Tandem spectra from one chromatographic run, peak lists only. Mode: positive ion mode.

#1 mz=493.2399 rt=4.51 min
ProductMz,RelativeIntensity
125.0946,5
127.0743,3
133.1006,3
143.1078,6
155.0986,3
173.1295,3
211.1346,3
249.1083,8
259.2073,3
267.1200,6
293.1237,3
305.1354,7
333.2050,3
459.3083,3
473.2820,3
490.2882,6
491.2897,16
493.2416,100

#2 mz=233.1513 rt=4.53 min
ProductMz,RelativeIntensity
107.0844,12
133.0733,7
143.0552,8
144.0347,8
145.0159,7
156.9814,8
160.0499,13
161.1352,7
165.0856,8
179.0778,9
181.9762,8
183.0859,8
191.0686,11
202.1101,10
217.1496,7
222.1037,7
225.1042,9
233.1510,100

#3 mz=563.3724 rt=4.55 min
ProductMz,RelativeIntensity
133.0840,14
157.1194,11
199.0954,11
199.1323,13
215.1282,27
217.1354,12
227.1240,14
245.1325,12
293.2108,13
401.2144,15
447.2714,13
464.2700,12
526.2727,14
543.3275,12
560.2936,12
560.3372,11
560.7867,14
561.3418,100

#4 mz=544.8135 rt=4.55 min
ProductMz,RelativeIntensity
97.1082,18
125.0946,24
143.1066,37
149.0936,22
157.1199,25
189.1127,35
215.1293,100
233.0715,21
234.1767,21
267.1813,22
442.2483,24
507.3532,33
525.3235,25
525.3505,21
541.3273,20
542.2791,25
542.3206,23
543.2657,25

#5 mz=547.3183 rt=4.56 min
ProductMz,RelativeIntensity
89.0573,24
125.0926,44
131.0902,21
133.0828,27
171.1028,29
177.1110,26
189.1126,38
215.1254,100
216.1292,22
277.0951,22
277.1791,25
309.0998,22
347.2047,27
411.2817,28
511.3189,31
544.2958,27
545.2909,67
545.3466,56

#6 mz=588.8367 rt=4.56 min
ProductMz,RelativeIntensity
97.0993,19
121.0719,14
125.0928,16
133.0850,45
155.1039,18
171.1029,23
187.1199,20
199.1319,20
215.1274,100
216.1317,22
377.2071,24
486.2780,19
562.8243,19
571.3237,27
572.3239,17
585.3730,19
586.3343,29
588.8309,29

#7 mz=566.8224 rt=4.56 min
ProductMz,RelativeIntensity
133.0852,9
135.0786,6
153.0892,6
189.1121,6
205.0040,6
215.1283,100
216.1313,8
233.1366,7
303.1974,9
347.1948,8
452.2545,6
547.3304,11
555.8094,6
563.3591,34
564.2803,15
564.3548,40
565.2615,6
565.3107,16

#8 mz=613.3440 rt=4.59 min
ProductMz,RelativeIntensity
101.0585,8
121.0739,10
125.0960,9
133.0835,13
135.0783,11
171.0965,13
189.1112,12
201.1089,9
215.1268,100
216.1274,9
259.1554,16
303.1788,9
563.3073,8
593.3483,8
610.3334,20
610.8333,27
611.3381,38
611.8294,8

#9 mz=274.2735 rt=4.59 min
ProductMz,RelativeIntensity
111.0419,3
129.1223,3
147.0877,3
149.1291,3
174.0200,2
192.0643,2
193.1251,2
207.0696,2
213.1655,2
217.1538,2
229.1800,2
230.2622,2
238.1866,2
252.0776,3
256.2638,11
257.2743,4
259.1974,2
274.2755,100

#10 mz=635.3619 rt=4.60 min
ProductMz,RelativeIntensity
121.0759,13
133.0866,14
171.1172,9
177.1107,8
199.1376,7
215.1272,100
216.1305,9
227.1270,7
245.1397,8
259.1550,13
303.1876,14
347.2151,8
367.2058,8
615.3392,18
631.8516,8
632.3477,21
632.8665,20
633.3459,38

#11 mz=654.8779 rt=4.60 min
ProductMz,RelativeIntensity
111.0783,15
125.0936,22
163.1094,15
171.1018,19
177.1142,15
197.1141,30
215.1267,100
259.1511,19
279.1509,13
409.2177,16
473.2603,13
637.3643,13
638.3546,20
651.3434,33
652.3246,15
652.3669,20
653.3137,27
653.3734,39

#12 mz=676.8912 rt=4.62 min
ProductMz,RelativeIntensity
89.0601,25
121.0724,12
177.1151,23
197.1104,13
213.0488,12
215.1276,100
216.1300,23
227.1274,15
242.1328,11
245.1351,14
259.1509,12
303.1801,15
347.1934,18
643.3585,11
673.3911,17
673.8403,11
674.3606,18
674.4034,23

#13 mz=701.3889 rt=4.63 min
ProductMz,RelativeIntensity
133.0843,27
171.0984,10
185.1358,8
199.1299,14
215.1284,81
259.1529,14
303.1731,15
350.8080,8
437.2372,11
681.3897,16
683.3976,12
684.3820,9
690.3901,13
698.3621,28
698.9078,43
699.3712,30
699.4081,36
701.3840,100

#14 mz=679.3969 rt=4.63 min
ProductMz,RelativeIntensity
89.0585,18
121.0768,19
133.0834,14
151.1106,16
167.0691,16
177.1086,17
215.1257,100
216.1383,13
265.0344,14
349.1877,17
351.2167,14
367.1744,15
661.3992,22
675.3863,16
676.3651,47
676.8810,23
677.3807,61
677.4619,19

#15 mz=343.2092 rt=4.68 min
ProductMz,RelativeIntensity
81.0690,7
95.0490,8
109.0627,10
123.1167,7
146.9344,7
165.1268,7
185.0820,7
189.1544,9
203.0075,7
235.1758,8
240.2353,11
242.0779,7
261.0395,7
267.1837,7
293.1106,9
323.2540,7
325.2178,7
343.2045,100

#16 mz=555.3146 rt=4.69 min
ProductMz,RelativeIntensity
125.0927,11
133.0992,13
143.1046,11
171.1011,12
227.1283,18
241.1838,12
245.1381,24
249.0382,11
367.2072,12
369.2679,19
535.3431,14
537.3495,12
539.3571,13
552.3069,11
553.2589,24
553.3004,21
553.3433,37
555.3177,100

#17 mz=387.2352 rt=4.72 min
ProductMz,RelativeIntensity
81.0705,4
125.0166,4
125.0957,7
135.1175,4
139.0916,4
151.1496,4
183.0961,4
203.1086,4
249.0433,5
265.0385,4
277.1362,4
311.2246,4
316.1597,4
352.2296,4
369.2170,5
385.1969,6
385.2972,5
387.2354,100

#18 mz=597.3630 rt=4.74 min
ProductMz,RelativeIntensity
133.0900,3
199.1342,3
205.1242,3
229.1406,4
239.1747,3
339.1961,4
348.2133,4
375.2127,4
379.2003,3
409.1945,6
437.2123,4
458.2499,3
579.3538,4
579.3900,4
594.3286,8
595.2454,4
595.3427,30
597.3607,100

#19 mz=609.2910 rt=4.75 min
ProductMz,RelativeIntensity
133.0865,13
145.1005,12
171.0876,10
171.1094,10
181.0806,10
215.1321,17
219.1304,10
223.1010,11
227.0630,13
337.2387,13
367.1655,10
423.1895,11
451.1089,11
593.3610,10
606.3433,24
606.4104,12
607.3507,35
609.2896,100

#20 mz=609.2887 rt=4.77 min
ProductMz,RelativeIntensity
123.0807,16
131.0757,16
137.0944,16
139.0735,16
155.1073,19
157.0987,17
189.1165,18
209.1173,18
233.0774,16
277.2175,16
389.2324,17
591.3549,16
606.3328,32
606.3935,24
607.2584,20
607.3078,31
607.3461,47
609.2850,100

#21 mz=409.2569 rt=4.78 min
ProductMz,RelativeIntensity
85.0610,7
99.0418,9
121.0375,13
127.1131,6
133.0689,6
133.1017,6
144.0633,6
157.1166,6
181.1154,5
191.1428,7
205.1226,7
215.0643,6
384.1496,6
387.1739,6
389.2421,9
394.2738,6
407.2393,21
409.2548,100

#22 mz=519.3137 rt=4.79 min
ProductMz,RelativeIntensity
119.0847,3
125.1026,4
133.0863,3
155.0862,4
155.1044,3
171.1350,5
229.1397,4
259.1561,3
277.1750,3
354.2633,3
373.2174,3
395.1183,3
459.2816,3
483.2993,3
501.3121,4
502.3335,3
517.3110,26
519.3162,100

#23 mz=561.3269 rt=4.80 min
ProductMz,RelativeIntensity
171.1382,55
189.1102,18
213.1118,28
227.1261,62
245.1348,24
355.2096,38
369.2293,28
373.2220,77
374.2253,18
387.2400,33
401.2161,47
415.2336,21
525.3072,63
543.3192,100
544.3198,39
558.3863,20
559.3227,33
561.3327,70

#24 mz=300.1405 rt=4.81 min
ProductMz,RelativeIntensity
107.0481,59
121.0637,60
121.1069,100
131.0851,47
134.1140,56
173.1001,51
178.9728,44
192.0826,44
196.1062,56
201.1553,57
210.1059,49
211.0815,44
213.0444,60
245.0697,43
263.0800,43
271.1349,47
291.1287,44
298.2087,68

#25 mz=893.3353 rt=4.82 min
ProductMz,RelativeIntensity
137.0592,8
137.0935,7
145.0249,9
177.0534,100
178.0628,13
184.0694,12
227.1292,8
337.2030,7
339.1681,7
341.1790,9
449.1821,7
475.2030,14
487.2379,7
581.3015,8
890.5046,7
890.5844,7
891.4656,8
891.5305,22

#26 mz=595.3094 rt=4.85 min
ProductMz,RelativeIntensity
149.0969,10
167.1081,10
177.1108,8
177.1306,7
193.1175,8
199.1331,10
249.0443,10
251.1331,10
295.1605,9
323.2523,12
407.2183,8
575.3078,8
591.8635,13
592.3136,12
592.3494,16
592.4142,10
593.3287,63
595.3099,100

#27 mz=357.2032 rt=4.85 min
ProductMz,RelativeIntensity
163.1105,6
171.1345,6
175.1483,7
183.0070,6
189.0812,6
217.0818,6
239.1520,9
255.0640,5
270.0532,11
291.0982,6
296.1500,6
304.1611,7
313.0731,6
327.2007,5
327.3973,6
341.2574,6
347.1827,6
357.2056,100

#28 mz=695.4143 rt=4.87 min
ProductMz,RelativeIntensity
125.0965,8
163.1094,10
209.1515,8
253.1508,8
335.2138,8
345.1837,7
376.1953,8
504.7570,7
510.2574,7
639.3831,8
657.4164,7
661.4456,7
692.4052,28
692.9128,23
693.3973,47
693.4751,7
693.8875,16
695.4144,100

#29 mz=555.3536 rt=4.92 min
ProductMz,RelativeIntensity
89.0582,27
125.0975,17
149.0946,15
155.0997,22
227.1274,29
229.1424,18
231.1393,18
245.1431,25
257.1933,19
293.2060,18
303.1940,17
321.1841,19
535.2855,20
535.3240,19
552.3156,20
552.8243,18
553.3160,100
555.3562,79

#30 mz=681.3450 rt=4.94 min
ProductMz,RelativeIntensity
89.0567,10
109.1023,12
171.1014,9
189.1135,10
277.2141,12
307.1051,9
321.1198,9
337.2364,13
373.1901,11
437.1997,9
493.2351,24
661.3390,10
663.3756,11
672.3768,10
678.3914,25
679.3433,33
679.3966,41
681.3403,100

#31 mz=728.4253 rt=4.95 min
ProductMz,RelativeIntensity
99.0794,9
154.1247,12
181.1245,10
184.0684,10
189.0473,10
189.1172,10
199.1282,12
215.1253,18
239.1552,9
303.1735,11
403.1624,10
650.3939,11
691.3701,12
725.4286,20
726.3498,12
726.3965,30
726.4811,18
728.4255,100

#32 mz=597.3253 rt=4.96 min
ProductMz,RelativeIntensity
133.0780,2
143.1034,2
171.1006,2
199.1333,2
211.0969,4
215.1254,3
227.1276,4
379.2021,2
407.2508,3
409.2213,8
410.2187,3
413.2147,2
437.1760,2
437.2143,3
583.3112,3
594.3305,4
595.3443,46
597.3260,100

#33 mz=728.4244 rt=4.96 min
ProductMz,RelativeIntensity
89.0597,14
123.0803,20
133.0889,16
167.1033,17
184.0836,15
215.1251,20
259.1577,19
277.2134,14
537.2949,15
666.8660,13
724.4483,15
725.3507,31
725.4050,39
725.8994,18
726.4266,33
726.4742,20
726.9069,28
728.4268,100

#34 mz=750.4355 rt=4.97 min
ProductMz,RelativeIntensity
207.1375,12
215.1317,27
239.1551,11
287.1665,17
335.2252,17
375.1857,13
435.2246,12
603.3328,12
668.8768,13
733.4396,16
746.4478,18
746.9351,12
746.9848,13
747.4209,38
747.9400,36
748.4344,33
748.9038,32
750.4298,100

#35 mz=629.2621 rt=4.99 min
ProductMz,RelativeIntensity
89.0605,12
125.0965,26
225.0151,13
227.1255,63
243.0291,27
261.0405,59
279.0513,18
293.1969,12
299.0583,29
317.0676,20
387.2420,14
469.1492,17
625.8655,19
626.3550,25
626.8347,20
627.3043,24
627.3625,34
629.2604,100

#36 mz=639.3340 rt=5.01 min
ProductMz,RelativeIntensity
151.1116,10
161.0992,18
175.0446,10
215.1248,20
225.1075,10
227.1326,13
261.1180,10
261.2137,10
295.2234,11
345.1605,11
417.2079,11
437.2013,18
451.2201,13
499.7307,11
636.3553,23
636.8818,11
637.3221,33
639.3351,100

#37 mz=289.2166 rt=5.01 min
ProductMz,RelativeIntensity
81.0715,12
95.0822,11
99.0746,9
118.0684,9
119.0894,9
133.1009,14
173.0962,15
176.1205,12
178.1234,10
183.0730,11
186.0913,13
196.1252,9
215.1314,23
229.1551,13
232.9005,9
252.2168,11
271.1618,14
289.2172,100

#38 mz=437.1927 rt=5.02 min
ProductMz,RelativeIntensity
105.0674,5
121.0386,5
123.0396,4
155.0990,4
163.0762,5
213.1131,4
227.0347,4
231.1356,5
243.0541,4
354.2721,4
361.6779,5
399.1584,5
414.1677,6
419.2751,5
429.1783,4
434.2692,10
435.2758,44
437.1944,100

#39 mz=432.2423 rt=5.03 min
ProductMz,RelativeIntensity
135.0796,100
142.0521,32
211.0981,66
217.1356,32
245.1365,35
257.0939,36
273.1752,32
333.1614,57
361.3092,69
373.2336,38
407.1181,48
413.2639,31
413.2956,45
415.2174,88
416.2943,45
430.1276,33
430.2183,30
432.2460,42

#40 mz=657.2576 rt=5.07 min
ProductMz,RelativeIntensity
151.1139,10
225.0234,8
227.1267,79
243.0329,28
251.0365,7
261.0393,45
279.0521,9
299.0567,9
395.1112,8
413.1241,24
414.1295,7
469.1492,40
470.1529,16
654.3681,11
654.8777,8
655.2589,9
655.3511,11
657.2574,100

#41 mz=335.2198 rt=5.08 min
ProductMz,RelativeIntensity
95.0489,3
101.0610,3
119.0870,3
162.0558,3
185.1362,3
188.1048,3
201.1573,3
218.0749,3
221.1310,3
229.0608,3
238.2460,3
241.1832,3
250.1048,3
288.2098,3
317.1657,3
333.1918,6
333.2100,7
335.2199,100

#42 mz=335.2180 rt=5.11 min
ProductMz,RelativeIntensity
81.0286,2
97.0998,2
135.0840,2
149.0950,2
149.1360,2
151.1122,3
170.1655,2
185.1301,2
202.1121,3
211.1512,2
255.2159,2
268.0914,2
301.2148,2
327.1889,2
333.1584,5
333.2102,3
333.2394,4
335.2205,100

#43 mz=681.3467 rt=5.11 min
ProductMz,RelativeIntensity
123.1188,7
215.1300,8
227.1282,8
261.1879,7
271.0623,7
283.0548,6
349.1451,8
367.1726,7
369.1739,13
493.2493,9
619.3981,9
678.3167,8
678.3943,23
678.8715,9
679.3241,11
679.4095,26
679.4588,64
681.3438,100

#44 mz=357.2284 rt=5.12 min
ProductMz,RelativeIntensity
111.0821,11
127.1135,11
157.0876,16
167.0584,11
167.1826,10
175.0979,11
204.0400,11
213.1193,11
215.1331,10
231.1094,12
263.0885,14
265.0605,12
275.2012,10
323.1867,10
355.2015,14
355.2770,34
355.6951,11
357.2301,100

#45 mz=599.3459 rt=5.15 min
ProductMz,RelativeIntensity
99.0452,27
125.0975,26
157.0835,25
163.1102,36
179.1108,26
193.1185,32
213.1101,30
227.1269,79
283.1541,26
309.2136,23
323.2597,36
415.2317,23
581.3258,60
596.3154,49
596.8535,23
597.3522,100
597.4167,23
599.3390,79

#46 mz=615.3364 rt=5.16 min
ProductMz,RelativeIntensity
83.0497,12
99.0794,15
133.0849,22
215.1263,19
227.1291,22
239.1305,13
295.2239,14
363.1891,14
385.2155,12
409.2227,21
415.2030,11
416.2253,11
427.2358,35
597.3267,18
611.8385,12
612.3547,100
612.8641,33
613.3561,96

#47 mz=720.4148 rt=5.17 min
ProductMz,RelativeIntensity
85.0710,27
107.0851,26
125.0981,37
184.0728,100
196.1340,25
215.1318,78
229.1389,27
277.2194,24
335.2219,24
404.2314,24
407.2317,78
421.2555,26
477.2788,24
717.3443,25
717.3872,50
717.4799,63
717.9362,26
718.3948,66

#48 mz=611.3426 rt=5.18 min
ProductMz,RelativeIntensity
133.0882,11
133.0993,10
143.1040,10
145.0979,11
155.1049,16
161.1343,13
199.1362,12
215.1275,13
227.1278,13
235.0808,11
321.2465,10
595.3257,19
608.3429,20
608.3959,10
608.8621,12
609.3253,50
609.3563,55
611.3403,100

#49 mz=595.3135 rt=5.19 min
ProductMz,RelativeIntensity
125.0917,7
199.1327,8
209.1225,6
223.1348,8
227.1278,6
324.2600,5
379.2485,6
407.2027,16
411.2390,9
421.2143,6
579.3491,8
581.3204,6
592.3244,6
592.3865,7
592.8346,6
593.2560,5
593.3341,28
595.3106,100

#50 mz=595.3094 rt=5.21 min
ProductMz,RelativeIntensity
125.0986,5
211.0936,5
243.1604,5
385.2198,5
407.2100,12
408.2081,4
423.2020,5
437.2093,9
483.5598,4
545.3488,5
557.3264,7
575.2960,6
592.3248,11
592.3673,9
592.8597,7
593.3268,18
593.3627,15
595.3128,100

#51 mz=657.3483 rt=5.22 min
ProductMz,RelativeIntensity
89.0564,19
171.1001,23
177.1100,19
189.1158,35
199.1385,19
227.1270,96
397.2232,47
398.2254,18
415.2347,85
451.2349,33
469.2420,100
470.2448,37
621.3568,21
639.3452,38
640.3438,31
654.3649,38
655.3730,67
657.3408,44

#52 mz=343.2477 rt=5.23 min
ProductMz,RelativeIntensity
107.0839,17
109.1017,20
125.0947,10
127.0738,13
127.1145,12
143.1077,22
169.1200,11
179.1035,10
186.1249,12
227.1237,13
262.1257,10
268.0479,11
311.1815,11
315.1145,10
325.2014,10
326.2261,11
341.2534,20
343.2506,100

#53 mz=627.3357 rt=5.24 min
ProductMz,RelativeIntensity
125.0931,25
133.0852,17
155.1081,20
227.1266,55
251.1311,15
265.1406,16
309.1986,16
383.2097,21
401.2116,15
439.2309,26
440.2365,16
607.3572,21
609.3269,23
624.0358,100
624.3134,24
624.3633,25
625.3200,41
625.3630,36

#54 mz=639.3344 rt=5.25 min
ProductMz,RelativeIntensity
83.0824,7
101.0570,7
133.0883,7
157.1192,8
185.1224,8
199.1321,7
209.1150,7
326.2818,8
393.2139,7
437.2197,14
451.2265,14
636.3112,8
636.3889,33
636.8869,19
637.3077,12
637.3753,15
637.4296,7
639.3365,100

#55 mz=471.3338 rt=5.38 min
ProductMz,RelativeIntensity
99.0796,6
111.0751,6
125.0948,7
195.1394,5
241.0610,4
271.1038,5
277.2137,6
279.2292,4
285.1709,6
295.1481,5
295.2348,7
405.1538,6
423.1899,6
453.3298,17
457.3315,5
469.2578,7
469.3100,7
471.3289,100

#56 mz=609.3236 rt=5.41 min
ProductMz,RelativeIntensity
89.0597,3
135.0779,2
135.1175,2
215.1318,3
293.2084,2
337.2378,3
421.2190,11
422.2260,2
437.2143,4
438.2263,3
591.3524,2
593.3641,2
606.3456,2
606.4096,2
607.3090,5
607.3466,5
607.4053,8
609.3258,100

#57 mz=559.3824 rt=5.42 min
ProductMz,RelativeIntensity
89.0602,4
109.0988,4
151.1189,6
167.1037,3
171.0995,3
213.1159,3
217.1403,3
235.1254,3
245.1392,3
263.0761,3
401.2188,4
475.2688,3
541.3513,4
543.3223,3
556.3958,4
557.3061,6
557.3615,12
559.3816,100

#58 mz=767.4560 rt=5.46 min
ProductMz,RelativeIntensity
143.1068,4
159.1262,4
160.1209,4
167.1067,4
197.1253,4
215.1269,6
228.1297,7
237.1468,4
400.2452,5
437.1964,4
579.3469,12
707.4388,5
711.4423,4
763.4235,7
763.9492,5
764.4473,12
765.4665,16
767.4586,100

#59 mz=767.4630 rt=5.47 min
ProductMz,RelativeIntensity
189.1131,6
215.1297,7
227.1299,8
253.0734,7
315.1955,9
349.2325,5
353.2305,5
383.2575,5
579.3556,9
583.3016,6
689.8784,6
759.4509,5
764.4449,13
764.8994,6
764.9423,6
765.0836,6
765.4460,25
767.4574,100

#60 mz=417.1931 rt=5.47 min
ProductMz,RelativeIntensity
133.0611,11
148.1211,4
151.1123,7
164.0809,6
173.1361,4
207.1022,100
208.1074,13
222.0881,4
241.1128,4
250.0423,4
251.1370,5
259.1610,5
279.0623,5
299.1429,6
364.6562,5
414.7431,4
415.2468,7
415.2727,10

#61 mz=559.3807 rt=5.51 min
ProductMz,RelativeIntensity
89.0567,4
137.0967,2
227.1476,3
239.1630,3
245.1334,5
257.1905,2
291.1621,2
313.2758,3
419.2347,3
484.5640,3
505.3521,3
525.3274,3
539.3289,4
539.3698,3
556.3503,3
557.3601,19
557.8211,3
559.3816,100

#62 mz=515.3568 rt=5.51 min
ProductMz,RelativeIntensity
138.0967,3
143.0824,3
177.1077,4
184.0739,7
231.1223,3
247.1699,3
258.1864,3
267.1087,3
287.1971,4
329.2023,4
415.7461,4
496.8447,3
512.3320,9
512.9949,3
513.2804,8
513.3453,18
513.8063,4
515.3525,100

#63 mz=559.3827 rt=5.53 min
ProductMz,RelativeIntensity
125.0936,10
133.0934,6
143.1038,6
202.9971,5
245.1372,11
249.1446,5
279.2267,10
345.2346,5
371.2827,6
423.6916,5
521.3322,5
523.3694,9
535.3141,5
556.3512,11
557.2308,5
557.3293,26
557.3708,15
559.3798,100

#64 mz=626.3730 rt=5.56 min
ProductMz,RelativeIntensity
183.0690,3
227.9283,3
243.9376,3
245.9351,6
247.9226,4
289.9390,6
331.9510,4
349.9536,3
415.9695,3
541.0112,8
622.0421,6
623.0327,100
623.3566,10
623.4031,4
624.0353,31
624.3575,6
626.3754,11

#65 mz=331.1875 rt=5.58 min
ProductMz,RelativeIntensity
81.0731,2
161.1290,3
163.1562,2
191.1750,2
193.1539,2
200.0566,2
216.1121,3
218.1168,2
224.1114,2
225.1122,2
259.2443,2
262.1558,2
275.0583,3
290.1669,2
298.2184,2
329.1792,3
329.2186,3
331.1895,100

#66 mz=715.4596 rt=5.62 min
ProductMz,RelativeIntensity
79.0529,17
121.0991,16
189.1131,16
215.1213,15
227.1268,22
241.1455,18
261.1324,19
293.2013,24
369.2303,16
370.2349,17
399.2378,16
407.2026,15
538.3137,15
541.3499,39
712.4214,43
713.3755,24
713.4273,100
713.9129,25

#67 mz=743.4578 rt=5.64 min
ProductMz,RelativeIntensity
83.0829,42
125.0955,48
133.0827,38
215.0659,33
215.1290,39
227.1264,48
227.2032,37
245.1380,57
293.2105,57
397.2356,32
415.2393,51
437.2559,30
438.2515,29
537.3341,30
725.4495,32
740.4199,68
741.4280,100
741.9290,39

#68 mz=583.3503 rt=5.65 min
ProductMz,RelativeIntensity
79.0541,18
89.0573,25
111.0785,14
163.0745,13
177.1077,18
185.1571,13
203.1137,13
247.2003,13
269.1385,14
281.2561,14
297.1741,14
305.1580,17
307.2639,38
397.2155,17
580.3482,100
581.3577,71
581.8209,13
583.3536,91

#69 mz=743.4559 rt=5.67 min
ProductMz,RelativeIntensity
133.0854,28
171.1023,18
209.1198,17
211.1326,17
227.1274,100
227.1978,30
255.1497,22
399.2375,35
400.2394,18
415.2325,66
569.3383,17
571.3358,22
574.3372,18
707.4446,20
725.4482,23
740.4268,62
741.4363,56
741.9265,22

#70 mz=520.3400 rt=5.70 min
ProductMz,RelativeIntensity
89.0581,12
95.0835,7
125.0004,10
141.0892,7
149.1386,6
155.1004,7
184.0722,100
249.1474,7
257.0811,11
307.2646,9
362.0774,10
517.3175,37
517.3782,8
517.8209,29
518.1941,8
518.3123,8
518.3582,7
518.3862,11

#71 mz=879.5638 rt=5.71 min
ProductMz,RelativeIntensity
89.0588,6
113.0576,5
215.1312,8
227.1275,5
255.1492,4
277.1587,4
371.1378,6
499.3024,3
667.3406,4
702.9210,4
718.2978,4
875.5416,11
875.9800,4
876.0450,6
876.5336,13
877.4753,7
877.5486,12
879.5637,100

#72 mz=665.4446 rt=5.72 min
ProductMz,RelativeIntensity
133.0796,15
171.1344,8
177.1102,11
187.1506,8
192.1414,9
215.1339,12
263.2247,9
307.2627,24
308.2658,8
333.1547,21
351.1647,10
387.1802,11
648.4128,12
662.3516,10
662.3947,12
663.3344,53
663.3796,25
665.4425,100

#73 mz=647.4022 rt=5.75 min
ProductMz,RelativeIntensity
89.0600,13
163.1151,13
199.1335,19
215.1289,12
263.2423,13
307.2660,18
321.2417,16
331.1414,17
333.1501,100
334.1573,28
351.1626,92
352.1717,25
471.1645,12
612.4031,13
629.3973,15
644.3831,33
645.3566,34
645.3934,50

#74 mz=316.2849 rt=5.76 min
ProductMz,RelativeIntensity
88.0741,30
106.0854,100
107.0904,8
123.1159,3
255.2347,20
256.2326,4
298.2798,7
316.2854,85
